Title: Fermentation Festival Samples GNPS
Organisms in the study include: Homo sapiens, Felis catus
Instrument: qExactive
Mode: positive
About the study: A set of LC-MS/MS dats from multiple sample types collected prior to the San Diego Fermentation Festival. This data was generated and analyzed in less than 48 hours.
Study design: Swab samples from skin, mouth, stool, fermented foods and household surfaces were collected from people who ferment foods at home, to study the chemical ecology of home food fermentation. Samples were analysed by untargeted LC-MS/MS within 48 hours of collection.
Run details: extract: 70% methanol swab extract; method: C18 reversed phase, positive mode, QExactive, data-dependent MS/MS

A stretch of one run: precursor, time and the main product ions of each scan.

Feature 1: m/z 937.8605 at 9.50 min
197.0116,140
198.9906,54
213.0064,298
214.9852,393
229.0011,999
232.9963,149
247.0120,237
248.9922,53
435.2781,53
937.8549,106

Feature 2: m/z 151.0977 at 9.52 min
105.0702,32
107.0859,131
109.0649,33
109.0762,86
109.1012,35
110.0715,511
111.0793,721
124.0869,128
134.0711,99
151.0977,999

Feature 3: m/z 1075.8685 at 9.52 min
147.1198,46
171.0138,294
197.0112,188
198.9907,113
213.0062,308
214.9855,363
229.0012,999
230.9800,41
232.9955,202
239.1117,57
247.0113,274
254.9624,65
254.9988,121
256.9774,56
267.0898,155
268.9778,54
270.9936,57
281.1049,149
283.0845,160
297.0999,53
299.0797,118
325.0758,166
409.1719,47
433.2975,67
435.2773,120
577.3556,42
601.4863,570
769.6727,294

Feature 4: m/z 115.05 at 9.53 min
115.0504,527
115.0754,162
115.0871,241
115.0945,999
115.1230,166

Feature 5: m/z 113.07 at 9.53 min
113.0596,89
113.0713,536
113.0837,146
113.0904,843
113.1074,999

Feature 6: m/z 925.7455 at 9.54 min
319.2246,59
321.2400,48
347.2544,112
349.2691,72
599.4625,181
601.4794,118
645.5049,401
925.7441,999

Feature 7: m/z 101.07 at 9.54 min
101.0349,631
101.0713,999
101.0792,196
101.1076,345

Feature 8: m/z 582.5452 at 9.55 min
107.0859,97
109.1015,151
111.0803,59
111.1171,131
121.1012,310
123.1170,174
125.0961,82
135.1168,408
137.1325,130
139.1113,96
149.1323,284
163.1479,200
167.1429,75
177.1638,89
219.2105,999
237.2208,605
282.2791,107
283.2622,176

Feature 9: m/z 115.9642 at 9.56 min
115.9645,70
116.0711,158
116.0817,37
116.0992,35
116.1069,266
116.1435,999

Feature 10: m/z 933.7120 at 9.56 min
335.2225,18
337.2348,440
597.4852,22
653.4742,373
655.4897,418
933.7130,999

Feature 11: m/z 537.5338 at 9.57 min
281.2945,217
282.2786,999
299.3051,131

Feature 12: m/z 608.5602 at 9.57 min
107.0858,132
109.1013,311
111.0807,136
111.1169,243
121.1013,422
123.1169,196
125.0961,108
125.1323,79
133.1009,80
135.1166,407
137.1327,118
139.1115,111
149.1323,438
151.1478,95
153.1272,122
161.1321,94
163.1479,189
165.1635,149
167.1431,87
175.1480,45
177.1637,118
181.1590,44
191.1789,140
245.2264,210
247.2416,999
263.2368,147
265.2522,632
311.2932,173

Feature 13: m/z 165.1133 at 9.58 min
107.0605,116
109.0764,49
109.1016,27
110.0718,50
111.0795,60
111.0919,130
119.0854,23
121.0765,22
122.0715,148
123.0667,101
123.0799,23
123.0920,142
124.0509,47
124.0870,551
125.0948,124
137.0595,47
137.0959,88
138.1024,117
147.0803,48
148.0867,330
165.1136,999

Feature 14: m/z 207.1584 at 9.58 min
115.9643,999
133.9746,164
165.1117,43
165.9911,60
184.0014,143
192.1465,264

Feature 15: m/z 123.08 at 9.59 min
106.0650,26
123.0794,999

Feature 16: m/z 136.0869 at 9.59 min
107.0609,20
109.0112,16
109.0763,278
119.0606,66
136.0868,999

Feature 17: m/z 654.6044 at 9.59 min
102.8902,40
109.1014,98
116.1447,44
119.0859,69
121.1011,73
123.1167,46
133.1013,54
147.1162,44
245.2254,170
262.2526,999
263.2357,204
280.2632,971
298.2728,389
618.5796,225
636.5920,219

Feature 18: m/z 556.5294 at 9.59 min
103.9040,61
107.0856,119
109.1018,236
111.1174,89
121.1012,239
123.1168,319
125.1325,64
135.1167,545
137.1322,102
139.1112,83
140.1827,60
147.1229,60
147.1687,57
149.1324,296
151.9633,53
163.1481,253
177.1631,82
219.2103,999
237.2209,575
257.2473,123
268.7366,64
283.2623,91
450.2633,76
513.7820,78

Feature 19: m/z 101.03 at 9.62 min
101.0350,758
101.0714,999
101.0793,223
101.1077,242

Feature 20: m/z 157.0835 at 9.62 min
111.0747,47
115.9643,999
133.9746,172
139.1119,44
157.0840,572

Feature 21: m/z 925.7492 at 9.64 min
319.2257,50
321.2396,37
347.2547,68
349.2702,68
599.4633,166
601.4777,163
643.4860,58
645.5061,295
925.7448,999

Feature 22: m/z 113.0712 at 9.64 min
113.0596,103
113.0714,503
113.0837,134
113.0905,750
113.1075,999

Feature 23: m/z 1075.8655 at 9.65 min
171.0137,226
197.0116,178
198.9908,61
213.0069,417
214.9857,350
229.0013,999
230.9811,43
232.9955,138
239.1123,63
240.9826,94
247.0118,235
254.9624,112
254.9986,54
267.0887,198
268.9771,43
281.1043,207
283.0841,117
297.0998,103
299.0797,45
325.0772,163
327.0867,44
339.0933,101
409.1699,51
433.2996,61
435.2751,62
601.4858,479
769.6717,239

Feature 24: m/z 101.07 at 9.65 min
101.0349,721
101.0714,999
101.0793,169
101.1077,388

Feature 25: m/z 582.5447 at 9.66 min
107.0858,191
109.1015,448
111.0806,112
111.1172,196
119.0854,88
121.1014,436
123.1170,329
125.0963,97
125.1327,98
133.1013,150
135.1168,495
137.1328,238
147.1170,92
149.1322,431
153.1272,94
161.1323,146
163.1481,273
165.1641,90
175.1481,99
177.1633,86
181.1584,90
219.2105,999
237.2208,672
245.2259,388
257.2464,89
263.2365,318
281.2464,94
283.2620,232

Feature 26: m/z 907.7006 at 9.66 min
246.1145,14
335.2187,333
335.2564,19
374.1542,14
573.4874,28
629.1505,17
629.4734,311
651.4583,298
749.9028,14
907.6971,999

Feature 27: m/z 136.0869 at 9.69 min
107.0604,21
109.0763,328
119.0606,77
136.0868,999

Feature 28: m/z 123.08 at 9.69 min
123.0666,127
123.0794,999
123.0918,664
123.1167,117

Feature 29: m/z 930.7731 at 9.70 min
105.0704,80
106.1245,64
107.0856,144
109.1015,588
121.1012,332
123.1168,314
133.1012,252
135.1166,249
137.1327,74
147.1171,88
149.1320,145
161.1322,236
163.1478,147
173.1323,107
175.1472,64
189.1645,65
243.2094,117
261.2208,363
263.2363,71
279.2322,142
335.2591,135
337.2734,999
353.2678,226
445.0451,63
453.3184,68
481.7606,68
560.6260,78
615.4982,270

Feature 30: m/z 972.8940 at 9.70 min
197.0112,198
198.9909,62
213.0059,322
214.9860,321
229.0010,999
230.9803,43
232.9954,127
247.0115,213
435.2772,153
449.2921,73
937.8579,832

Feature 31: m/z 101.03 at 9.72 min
100.9567,13
101.0349,819
101.0713,999
101.0793,207
101.1077,256

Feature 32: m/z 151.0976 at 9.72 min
107.0859,117
109.0763,79
109.1015,28
110.0715,466
111.0794,702
124.0870,125
134.0711,101
151.0977,999

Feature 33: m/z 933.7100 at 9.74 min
335.2189,755
599.5025,38
651.4589,74
653.4742,720
655.4888,71
933.7141,999

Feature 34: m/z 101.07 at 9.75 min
101.0349,671
101.0713,999
101.0793,188
101.1077,332

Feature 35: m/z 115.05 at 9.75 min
115.0503,677
115.0757,218
115.0871,311
115.0949,999
115.1232,213

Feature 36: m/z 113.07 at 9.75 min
113.0598,100
113.0713,547
113.0838,138
113.0905,914
113.1075,999

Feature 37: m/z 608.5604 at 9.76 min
105.0702,94
107.0858,131
109.1014,342
111.0807,72
111.1169,153
119.0857,206
121.1012,263
123.1169,242
125.0961,66
133.1011,284
135.1168,221
137.0960,87
137.1324,124
139.1114,65
147.1167,243
149.1324,236
151.1118,98
151.1479,102
161.1322,277
163.1479,233
165.1272,66
165.1637,99
175.1481,201
179.1790,169
181.1586,66
189.1637,148
245.2260,999
263.2365,566

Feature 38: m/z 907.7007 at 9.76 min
335.2186,555
573.4886,43
629.4751,344
651.4583,412
907.6977,999

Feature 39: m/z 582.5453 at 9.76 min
105.0701,103
107.0858,162
109.1014,423
111.0809,91
111.1170,130
119.0857,198
121.1012,306
123.1167,222
133.1010,273
135.1166,238
137.0963,69
137.1325,117
139.1120,60
147.1167,294
149.1323,265
151.1116,83
151.1476,101
161.1322,262
163.1480,215
165.1642,97
167.1429,70
175.1481,224
179.1789,141
189.1644,132
219.2099,156
237.2210,83
245.2261,999
263.2368,578

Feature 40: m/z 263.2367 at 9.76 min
105.0705,131
107.0857,211
109.1015,449
111.0802,46
119.0856,281
121.1014,310
123.1170,329
133.1014,317
135.1167,250
137.0959,57
137.1323,64
147.1169,215
149.1326,194
151.1477,72
151.8555,33
161.1322,314
163.1480,223
165.1637,45
175.1481,85
179.1785,50
191.1307,33
205.1942,41
245.2262,820
263.2361,999

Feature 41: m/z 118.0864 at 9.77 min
100.0270,19
100.1124,131
106.8592,17
118.0864,999

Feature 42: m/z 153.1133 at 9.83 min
110.0714,98
111.0800,52
111.0919,165
112.0358,42
112.0871,999
136.0869,300
153.1134,477

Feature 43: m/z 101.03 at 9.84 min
101.0349,867
101.0713,999
101.0792,210
101.1076,291

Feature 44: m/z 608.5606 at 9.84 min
105.0701,142
107.0858,246
109.1014,557
111.1171,144
119.0856,262
121.1012,375
123.1168,381
133.1010,343
135.1166,310
137.0959,120
137.1323,230
147.1166,343
149.1323,319
151.1114,107
151.1481,142
161.1323,365
163.1479,262
165.1274,103
165.1634,111
175.1483,228
179.1788,158
189.1629,126
243.2103,133
245.2261,999
261.2200,103
263.2365,643
311.2931,219
335.2942,198

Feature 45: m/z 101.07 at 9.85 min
101.0349,687
101.0713,999
101.0792,199
101.1077,394

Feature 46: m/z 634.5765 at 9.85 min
107.0860,44
109.1014,228
119.0855,44
121.1012,154
123.1165,172
135.1170,120
137.1322,130
147.1169,43
149.1324,111
159.1173,41
163.1475,52
173.1324,48
263.2379,47
335.2944,863
337.3095,999

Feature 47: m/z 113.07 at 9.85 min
103.0454,35
106.0435,33
113.0713,999

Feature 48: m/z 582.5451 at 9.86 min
105.0701,80
107.0860,167
109.1015,285
111.1173,87
119.0856,174
121.1011,316
123.0805,51
123.1172,321
125.0966,49
133.1007,341
135.1167,190
137.1326,57
139.1116,63
147.1166,275
149.1322,165
151.1110,69
151.1471,53
161.1324,185
163.1475,322
165.1270,58
165.1637,73
175.1479,175
179.1435,52
179.1795,87
189.1637,86
245.2261,999
263.2364,587
282.2787,72

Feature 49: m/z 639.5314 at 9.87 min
108.9065,27
226.2686,34
237.1673,34
257.8000,25
266.2768,29
329.2432,30
335.2940,221
337.3089,176
357.2755,65
437.1022,34
486.2596,31
639.5318,999

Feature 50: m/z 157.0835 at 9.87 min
111.0744,48
115.9643,999
133.9745,229
139.1114,45
157.0838,605

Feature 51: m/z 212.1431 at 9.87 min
120.0811,255
122.1166,49
181.1007,302
197.1319,71
202.8932,56
212.1432,999
